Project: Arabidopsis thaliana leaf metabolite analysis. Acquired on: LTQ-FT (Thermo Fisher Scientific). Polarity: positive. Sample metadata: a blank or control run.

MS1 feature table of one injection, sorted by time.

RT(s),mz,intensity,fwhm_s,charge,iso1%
331,309.004,9.0e3,7,-,-
331,611.287,6.6e3,9,-,-
331,609.263,6.3e3,11,-,-
331,810.886,5.5e3,7,-,-
331,1125.631,4.9e3,9,-,-
345,236.184,1.4e4,18,-,-
347,609.264,8.9e3,17,-,-
347,1101.636,5.9e3,7,-,-
349,607.265,6.2e3,13,-,-
352,810.889,5.4e3,25,-,-
352,611.287,5.4e3,15,-,-
354,282.021,3.9e3,12,-,-
354,311.998,3.3e3,10,-,-
356,378.039,4.8e3,9,-,-
361,271.188,1.1e4,14,-,-
368,811.919,1.4e4,57,-,-
368,611.287,1.1e4,8,-,-
368,377.041,8.6e3,41,-,-
369,380.032,1.7e4,39,-,-
370,308.003,9.0e3,15,-,-
370,607.265,6.4e3,10,-,-
371,1123.622,1.8e4,6,-,-
371,379.038,1.1e4,7,-,-
371,810.386,7.3e3,13,-,-
373,236.184,1.7e4,18,-,-
373,1120.731,8.0e3,14,-,-
377,271.188,1.5e4,18,-,-
377,1124.627,1.4e4,8,-,-
377,609.292,1.2e4,8,-,-
382,309.004,7.0e3,23,-,-
382,250.209,4.6e3,11,-,-
386,1126.687,8.2e3,11,-,-
386,311.001,5.1e3,7,-,-
389,611.288,8.0e3,16,-,-
389,310.001,7.2e3,15,-,-
391,271.189,7.3e3,7,-,-
391,379.038,9.6e3,37,-,-
391,818.411,6.2e3,18,-,-
392,235.174,3.3e3,10,-,-
393,249.206,1.8e4,7,-,-
